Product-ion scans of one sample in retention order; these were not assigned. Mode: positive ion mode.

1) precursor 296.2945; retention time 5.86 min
{"peaks": [[296.296, 1.000], [277.210, 0.082], [260.249, 0.112], [255.233, 0.103], [251.189, 0.076], [241.169, 0.073], [178.025, 0.109], [175.098, 0.073], [165.125, 0.082], [151.147, 0.085], [151.108, 0.079], [113.095, 0.076], [107.088, 0.079], [95.094, 0.115]]}

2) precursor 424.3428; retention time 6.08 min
{"peaks": [[424.342, 0.805], [408.336, 0.095], [407.335, 0.130], [407.288, 0.050], [365.265, 0.070], [343.261, 0.049], [324.312, 0.056], [323.314, 0.311], [322.310, 1.000], [239.139, 0.046], [204.057, 0.049], [185.133, 0.047], [143.107, 0.057], [89.060, 0.046]]}

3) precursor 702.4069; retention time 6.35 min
{"peaks": [[607.427, 0.064], [606.427, 0.337], [605.424, 1.000]]}

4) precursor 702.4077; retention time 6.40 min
{"peaks": [[699.496, 0.040], [608.427, 0.074], [607.426, 0.098], [606.426, 0.394], [605.553, 0.033], [605.422, 1.000], [605.326, 0.039], [602.494, 0.048], [587.413, 0.041], [551.297, 0.036], [433.233, 0.032], [347.111, 0.033], [166.084, 0.041], [123.116, 0.037]]}

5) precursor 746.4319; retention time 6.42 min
{"peaks": [[665.410, 0.034], [651.450, 0.066], [650.452, 0.240], [649.448, 1.000], [649.363, 0.037], [649.312, 0.038], [584.312, 0.032], [206.162, 0.032]]}

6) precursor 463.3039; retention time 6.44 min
{"peaks": [[463.302, 1.000], [461.288, 0.118], [460.275, 0.050], [447.303, 0.057], [385.290, 0.079], [335.180, 0.046], [276.074, 0.044], [249.211, 0.042], [171.069, 0.047], [139.017, 0.051], [133.086, 0.050], [125.099, 0.048], [122.103, 0.061], [89.059, 0.055]]}

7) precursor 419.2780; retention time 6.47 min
{"peaks": [[419.277, 1.000], [390.669, 0.120], [385.307, 0.120], [384.158, 0.112], [379.174, 0.135], [327.181, 0.116], [292.219, 0.116], [271.018, 0.135], [209.014, 0.124], [196.102, 0.108], [177.122, 0.124], [163.075, 0.425], [163.008, 0.127], [109.065, 0.116]]}

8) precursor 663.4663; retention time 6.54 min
{"peaks": [[663.466, 1.000], [661.435, 0.055], [660.515, 0.066], [660.413, 0.061], [611.822, 0.046], [521.289, 0.045], [494.292, 0.043], [376.222, 0.043], [364.190, 0.043], [325.233, 0.054], [249.113, 0.044], [184.072, 0.049], [181.128, 0.045], [175.138, 0.046]]}

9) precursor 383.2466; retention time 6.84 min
{"peaks": [[383.242, 0.063], [304.290, 0.055], [303.289, 0.151], [260.028, 0.057], [205.037, 0.118], [199.149, 0.053], [187.028, 0.188], [167.107, 0.057], [141.179, 0.055], [125.092, 0.055], [113.140, 0.055], [108.072, 0.070], [107.119, 0.055], [107.071, 1.000]]}

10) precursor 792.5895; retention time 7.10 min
{"peaks": [[407.303, 0.127], [349.260, 0.187], [291.219, 0.179], [233.174, 0.434], [231.197, 0.288], [176.133, 0.178], [175.133, 0.493], [174.156, 0.158], [173.155, 1.000], [117.091, 0.589], [115.113, 0.720], [115.075, 0.175], [102.101, 0.090], [101.095, 0.120]]}

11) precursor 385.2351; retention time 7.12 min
{"peaks": [[385.231, 1.000], [383.733, 0.670], [365.137, 0.406], [363.132, 0.396], [357.271, 0.439], [304.089, 0.341], [279.232, 0.396], [251.059, 0.363], [249.062, 0.450], [207.015, 0.561], [160.975, 0.352], [115.135, 0.341], [107.068, 0.450], [95.049, 0.374]]}

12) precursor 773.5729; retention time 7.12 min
{"peaks": [[715.529, 0.174], [714.542, 0.388], [713.539, 1.000], [365.284, 0.141], [289.238, 0.341], [249.208, 0.356], [233.175, 0.235], [231.192, 0.500], [191.161, 0.194], [174.157, 0.238], [173.153, 0.800], [117.091, 0.244], [115.113, 0.521], [101.096, 0.179]]}

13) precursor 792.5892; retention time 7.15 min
{"peaks": [[407.302, 0.073], [349.260, 0.116], [291.217, 0.234], [233.175, 0.391], [231.196, 0.243], [191.167, 0.086], [175.133, 0.545], [174.157, 0.181], [173.154, 1.000], [118.095, 0.086], [117.092, 0.503], [116.115, 0.077], [115.112, 0.651], [115.076, 0.147]]}

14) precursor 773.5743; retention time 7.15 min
{"peaks": [[714.549, 0.474], [713.542, 1.000], [678.495, 0.421], [677.474, 0.303], [307.250, 0.303], [291.263, 0.250], [233.176, 0.243], [233.070, 0.224], [231.196, 0.566], [175.140, 0.237], [173.152, 0.908], [117.091, 0.309], [115.112, 0.428], [101.097, 0.283]]}

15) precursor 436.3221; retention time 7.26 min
{"peaks": [[349.254, 0.179], [309.233, 0.115], [291.215, 0.183], [239.147, 0.177], [234.175, 0.113], [233.176, 0.262], [215.161, 0.123], [175.134, 0.900], [157.121, 0.402], [133.086, 0.105], [118.094, 0.107], [117.091, 1.000], [115.076, 0.219], [99.081, 0.344]]}

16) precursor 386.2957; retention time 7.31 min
{"peaks": [[367.265, 0.053], [291.217, 0.148], [251.184, 0.056], [234.180, 0.084], [233.174, 0.335], [176.135, 0.068], [175.133, 0.557], [173.152, 0.144], [118.095, 0.090], [117.092, 1.000], [116.115, 0.062], [115.112, 0.368], [115.077, 0.066], [87.041, 0.052]]}

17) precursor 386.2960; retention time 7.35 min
{"peaks": [[368.391, 0.082], [309.231, 0.066], [292.216, 0.064], [291.216, 0.086], [233.176, 0.303], [176.138, 0.166], [175.133, 0.514], [173.154, 0.185], [118.096, 0.075], [117.091, 1.000], [115.112, 0.337], [115.077, 0.114], [101.096, 0.095], [99.080, 0.091]]}

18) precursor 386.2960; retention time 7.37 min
{"peaks": [[368.385, 0.088], [367.271, 0.117], [291.217, 0.138], [234.181, 0.117], [233.173, 0.390], [231.195, 0.100], [176.135, 0.071], [175.133, 0.512], [173.154, 0.199], [118.092, 0.104], [117.091, 1.000], [115.113, 0.415], [115.075, 0.122], [101.096, 0.088]]}

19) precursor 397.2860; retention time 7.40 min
{"peaks": [[387.270, 0.235], [296.302, 0.196], [233.177, 0.402], [231.194, 0.291], [214.154, 0.246], [175.134, 0.844], [175.098, 0.218], [173.153, 0.726], [173.130, 0.190], [118.094, 0.207], [117.090, 0.849], [116.115, 0.330], [115.112, 1.000], [81.031, 0.441]]}

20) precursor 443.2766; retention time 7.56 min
{"peaks": [[443.278, 1.000], [425.189, 0.219], [362.334, 0.181], [361.299, 0.163], [307.102, 0.181], [305.128, 0.167], [253.052, 0.167], [249.061, 0.391], [247.052, 0.251], [207.014, 0.177], [189.097, 0.153], [189.006, 0.181], [175.136, 0.167], [117.094, 0.209]]}

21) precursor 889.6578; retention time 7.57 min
{"peaks": [[831.630, 0.135], [830.628, 0.551], [829.624, 0.870], [423.335, 0.135], [347.280, 0.162], [307.249, 0.168], [289.238, 0.129], [233.179, 0.130], [232.203, 0.197], [231.196, 0.435], [174.159, 0.168], [173.154, 1.000], [117.090, 0.222], [115.113, 0.473]]}

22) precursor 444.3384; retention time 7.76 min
{"peaks": [[291.219, 0.084], [234.180, 0.034], [233.177, 0.243], [176.137, 0.033], [175.134, 0.583], [174.158, 0.032], [173.155, 0.248], [135.103, 0.031], [118.096, 0.053], [117.092, 1.000], [115.113, 0.341], [115.077, 0.052], [101.096, 0.053]]}

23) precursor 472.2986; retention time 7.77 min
{"peaks": [[472.301, 1.000], [425.191, 0.245], [365.147, 0.425], [307.104, 0.353], [249.068, 0.353], [249.039, 0.266], [247.053, 0.611], [246.051, 0.259], [244.058, 0.237], [231.053, 0.309], [209.031, 0.331], [173.159, 0.489], [115.111, 0.597], [99.081, 0.360]]}

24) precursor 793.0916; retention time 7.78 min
{"peaks": [[465.340, 0.124], [407.300, 0.206], [349.260, 0.144], [291.216, 0.212], [233.176, 0.376], [231.198, 0.208], [176.137, 0.097], [175.134, 0.549], [174.158, 0.125], [173.155, 1.000], [135.104, 0.104], [117.093, 0.626], [115.113, 0.629], [115.074, 0.103]]}

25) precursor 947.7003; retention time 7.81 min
{"peaks": [[888.670, 0.376], [887.671, 0.680], [365.287, 0.144], [347.280, 0.224], [307.251, 0.144], [291.221, 0.149], [289.242, 0.237], [249.207, 0.397], [232.198, 0.181], [231.197, 0.405], [191.166, 0.248], [173.156, 1.000], [117.093, 0.285], [115.113, 0.509]]}

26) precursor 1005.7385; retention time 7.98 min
{"peaks": [[947.712, 0.253], [946.710, 0.611], [945.706, 0.920], [481.368, 0.236], [367.264, 0.190], [365.289, 0.386], [307.248, 0.173], [291.216, 0.185], [249.207, 0.216], [231.196, 0.747], [174.157, 0.358], [173.153, 1.000], [159.134, 0.173], [115.110, 0.440]]}

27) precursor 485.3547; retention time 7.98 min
{"peaks": [[291.217, 0.117], [234.178, 0.071], [233.176, 0.317], [176.137, 0.084], [175.134, 0.620], [174.156, 0.060], [173.154, 0.515], [118.095, 0.060], [117.092, 1.000], [116.116, 0.084], [115.113, 0.809], [115.076, 0.077], [101.096, 0.078], [99.081, 0.057]]}

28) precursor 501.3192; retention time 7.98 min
{"peaks": [[501.326, 1.000], [499.818, 0.836], [365.183, 0.320], [307.108, 0.303], [305.088, 0.459], [249.068, 0.885], [249.044, 0.369], [247.045, 0.475], [209.032, 0.336], [191.021, 0.434], [188.999, 0.361], [161.013, 0.295], [115.113, 0.549], [101.097, 0.328]]}

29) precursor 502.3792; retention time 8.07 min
{"peaks": [[292.220, 0.121], [291.217, 0.097], [233.175, 0.378], [176.136, 0.184], [175.133, 0.548], [174.155, 0.088], [173.154, 0.604], [173.116, 0.081], [118.095, 0.138], [117.092, 1.000], [115.113, 0.817], [115.074, 0.195], [101.096, 0.131], [99.082, 0.090]]}

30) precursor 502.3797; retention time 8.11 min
{"peaks": [[349.260, 0.043], [291.216, 0.079], [234.178, 0.043], [233.175, 0.280], [176.137, 0.062], [175.133, 0.532], [173.154, 0.358], [118.094, 0.057], [117.091, 1.000], [116.115, 0.038], [115.112, 0.461], [115.076, 0.081], [101.096, 0.100], [99.081, 0.044]]}

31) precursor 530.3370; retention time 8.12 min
{"peaks": [[530.336, 1.000], [367.137, 0.113], [309.094, 0.145], [305.089, 0.220], [304.095, 0.104], [291.077, 0.129], [249.062, 0.261], [247.048, 0.157], [233.175, 0.132], [211.025, 0.107], [173.153, 0.135], [117.093, 0.104], [116.124, 0.141], [115.112, 0.195]]}

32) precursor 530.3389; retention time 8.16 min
{"peaks": [[530.338, 1.000], [481.209, 0.215], [423.192, 0.255], [405.172, 0.265], [305.090, 0.265], [247.045, 0.335], [246.067, 0.250], [189.002, 0.280], [173.156, 0.580], [160.974, 0.225], [117.090, 0.510], [116.107, 0.220], [115.110, 0.835], [77.063, 0.225]]}

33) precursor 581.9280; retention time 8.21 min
{"peaks": [[407.306, 0.126], [367.269, 0.107], [349.258, 0.128], [291.215, 0.177], [234.176, 0.111], [233.172, 0.339], [215.167, 0.186], [175.132, 0.591], [157.122, 0.851], [117.092, 1.000], [115.075, 0.268], [100.083, 0.119], [99.080, 0.511], [81.070, 0.107]]}

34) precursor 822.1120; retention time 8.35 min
{"peaks": [[349.259, 0.228], [291.220, 0.307], [233.173, 0.582], [231.199, 0.288], [175.133, 1.000], [174.156, 0.326], [173.153, 0.851], [159.139, 0.298], [157.122, 0.274], [133.087, 0.195], [117.091, 0.963], [115.111, 0.842], [115.075, 0.344], [88.048, 0.191]]}

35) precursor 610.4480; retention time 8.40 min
{"peaks": [[349.258, 0.148], [291.218, 0.411], [252.200, 0.189], [233.174, 0.576], [231.126, 0.138], [215.164, 0.209], [176.132, 0.165], [175.133, 0.758], [157.122, 1.000], [118.096, 0.276], [117.092, 0.943], [115.076, 0.458], [101.095, 0.384], [99.080, 0.606]]}

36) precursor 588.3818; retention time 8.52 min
{"peaks": [[588.383, 1.000], [465.351, 0.160], [367.134, 0.193], [307.106, 0.199], [305.087, 0.171], [290.241, 0.166], [251.052, 0.221], [249.053, 0.160], [249.041, 0.166], [247.053, 0.309], [175.130, 0.166], [173.155, 0.464], [115.111, 0.227], [115.077, 0.193]]}

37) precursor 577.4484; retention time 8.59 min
{"peaks": [[574.374, 0.118], [429.282, 0.189], [289.242, 0.112], [272.203, 0.147], [233.179, 0.128], [231.194, 0.163], [214.155, 0.159], [197.115, 0.124], [175.132, 0.212], [173.154, 1.000], [173.132, 0.106], [118.096, 0.112], [117.091, 0.399], [115.113, 0.650]]}

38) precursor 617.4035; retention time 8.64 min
{"peaks": [[617.397, 1.000], [595.320, 0.216], [569.651, 0.270], [540.281, 0.243], [436.189, 0.209], [320.120, 0.216], [249.069, 0.439], [249.041, 0.257], [247.045, 0.230], [233.071, 0.216], [209.036, 0.344], [182.073, 0.277], [117.091, 0.291], [115.109, 0.453]]}

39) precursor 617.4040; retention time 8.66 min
{"peaks": [[617.411, 1.000], [541.244, 0.273], [481.203, 0.255], [307.109, 0.400], [251.061, 0.491], [249.040, 0.555], [247.051, 0.264], [233.179, 0.273], [231.056, 0.273], [174.067, 0.345], [173.157, 0.309], [159.140, 0.291], [115.110, 0.473], [97.100, 0.273]]}

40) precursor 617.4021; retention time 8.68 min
{"peaks": [[617.398, 1.000], [465.356, 0.226], [423.189, 0.348], [307.098, 0.206], [280.092, 0.206], [261.130, 0.232], [249.066, 0.213], [248.050, 0.348], [247.044, 0.303], [245.028, 0.226], [209.036, 0.445], [191.010, 0.213], [173.149, 0.562], [117.097, 0.206]]}

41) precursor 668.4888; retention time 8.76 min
{"peaks": [[641.452, 0.245], [408.329, 0.224], [292.219, 0.238], [273.209, 0.294], [233.178, 0.210], [175.132, 1.000], [157.123, 0.566], [142.129, 0.231], [133.085, 0.231], [115.111, 0.210], [115.074, 0.406], [101.069, 0.336], [99.080, 0.434], [97.067, 0.238]]}

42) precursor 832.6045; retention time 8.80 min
{"peaks": [[429.274, 0.161], [407.293, 0.170], [291.217, 0.391], [289.244, 0.148], [249.201, 0.143], [233.176, 0.209], [231.195, 0.339], [176.130, 0.143], [175.132, 0.257], [174.141, 0.296], [173.153, 1.000], [135.128, 0.143], [117.091, 0.557], [115.111, 0.370]]}

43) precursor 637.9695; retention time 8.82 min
{"peaks": [[636.468, 0.189], [307.239, 0.233], [233.177, 0.267], [214.094, 0.151], [175.133, 0.155], [174.153, 0.146], [173.155, 1.000], [153.048, 0.189], [131.126, 0.184], [117.088, 0.272], [115.114, 0.592], [115.077, 0.175], [101.099, 0.180], [81.033, 0.175]]}

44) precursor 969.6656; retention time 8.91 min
{"peaks": [[969.668, 0.210], [967.938, 0.177], [967.681, 1.000], [966.804, 0.202], [965.560, 0.210], [959.289, 0.151], [918.276, 0.151], [771.456, 0.168], [679.474, 0.168], [426.367, 0.143], [396.417, 0.134], [273.202, 0.185], [249.220, 0.193], [175.122, 0.185]]}

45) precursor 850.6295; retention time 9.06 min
{"peaks": [[349.257, 0.143], [291.216, 0.160], [249.206, 0.132], [233.175, 0.581], [231.195, 0.361], [191.164, 0.185], [176.134, 0.146], [175.133, 0.558], [173.154, 1.000], [117.092, 0.694], [115.112, 0.806], [115.076, 0.257], [101.095, 0.108], [99.079, 0.157]]}

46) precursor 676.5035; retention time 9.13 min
{"peaks": [[407.300, 0.101], [349.257, 0.078], [291.217, 0.281], [233.175, 0.363], [231.196, 0.221], [176.136, 0.141], [175.133, 0.669], [174.155, 0.117], [173.153, 1.000], [118.093, 0.073], [117.091, 0.840], [115.112, 0.500], [115.076, 0.150], [101.097, 0.138]]}

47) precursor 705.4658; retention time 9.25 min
{"peaks": [[705.466, 0.396], [365.143, 0.188], [291.220, 0.188], [289.248, 0.221], [233.173, 0.546], [231.194, 0.404], [193.017, 0.217], [189.149, 0.158], [189.003, 0.179], [175.134, 0.562], [173.152, 1.000], [117.091, 1.000], [115.111, 0.233], [115.072, 0.213]]}

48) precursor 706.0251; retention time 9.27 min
{"peaks": [[465.339, 0.101], [407.301, 0.114], [349.258, 0.146], [291.216, 0.313], [233.175, 0.464], [231.194, 0.218], [176.137, 0.097], [175.133, 0.735], [174.156, 0.092], [173.154, 1.000], [117.092, 0.822], [115.112, 0.662], [115.075, 0.129], [101.097, 0.231]]}

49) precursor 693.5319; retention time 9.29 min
{"peaks": [[679.546, 0.228], [543.372, 0.219], [387.271, 0.246], [369.274, 0.211], [289.233, 0.263], [251.201, 0.281], [233.174, 0.342], [175.132, 0.219], [173.180, 0.193], [173.155, 1.000], [173.125, 0.202], [117.096, 0.272], [115.122, 0.272], [101.095, 0.254]]}

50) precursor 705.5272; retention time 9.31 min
{"peaks": [[407.297, 0.084], [291.218, 0.231], [234.178, 0.081], [233.175, 0.432], [231.196, 0.133], [176.137, 0.122], [175.133, 0.946], [174.154, 0.134], [173.154, 1.000], [117.091, 0.812], [116.113, 0.114], [115.112, 0.702], [115.077, 0.112], [101.096, 0.115]]}

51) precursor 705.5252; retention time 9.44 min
{"peaks": [[523.377, 0.123], [349.259, 0.152], [291.216, 0.306], [233.176, 0.587], [231.194, 0.157], [175.134, 0.511], [174.158, 0.177], [173.154, 1.000], [159.139, 0.126], [157.121, 0.119], [117.091, 0.746], [115.112, 0.875], [115.075, 0.167], [101.096, 0.262]]}

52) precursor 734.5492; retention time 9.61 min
{"peaks": [[465.345, 0.098], [407.298, 0.104], [349.258, 0.135], [291.218, 0.256], [233.174, 0.462], [231.194, 0.291], [175.132, 0.593], [174.157, 0.139], [173.155, 1.000], [159.139, 0.107], [117.092, 0.853], [115.113, 0.842], [115.076, 0.203], [99.080, 0.099]]}

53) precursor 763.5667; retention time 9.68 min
{"peaks": [[408.303, 0.162], [407.303, 0.152], [349.261, 0.240], [291.217, 0.171], [233.175, 0.633], [231.195, 0.324], [175.132, 0.774], [174.157, 0.257], [173.155, 1.000], [157.122, 0.202], [117.091, 0.805], [115.111, 0.733], [115.076, 0.279], [101.096, 0.176]]}

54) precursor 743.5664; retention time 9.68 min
{"peaks": [[387.269, 0.254], [249.208, 0.292], [233.136, 0.269], [232.198, 0.331], [231.196, 0.392], [214.158, 0.261], [175.136, 0.662], [174.151, 0.546], [173.154, 1.000], [173.132, 0.315], [117.092, 0.446], [115.111, 0.285], [101.093, 0.254], [99.076, 0.254]]}

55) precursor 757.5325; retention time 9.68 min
{"peaks": [[757.527, 0.700], [755.064, 0.480], [754.562, 1.000], [754.102, 0.700], [754.047, 0.580], [677.481, 0.720], [505.327, 0.480], [371.258, 0.440], [369.266, 0.520], [313.191, 0.500], [303.134, 0.480], [173.158, 0.560], [117.088, 0.580], [115.107, 0.760]]}

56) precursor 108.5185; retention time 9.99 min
{"peaks": [[107.016, 0.193], [100.011, 0.234], [99.011, 0.145], [98.014, 1.000], [97.012, 0.214], [96.963, 0.241], [96.010, 0.214], [94.942, 0.166], [92.946, 0.138], [89.918, 0.262], [89.001, 0.324], [88.027, 0.331], [87.003, 0.255], [76.937, 0.303]]}

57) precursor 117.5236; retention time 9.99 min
{"peaks": [[115.961, 0.849], [98.977, 0.697], [92.948, 1.000]]}

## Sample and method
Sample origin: Homo sapiens
Acquired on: maXis
Clinical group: healthy
Material: skin swab, armpit
Method: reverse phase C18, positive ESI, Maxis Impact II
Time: Week 11
Dataset: Lululemon clothes study
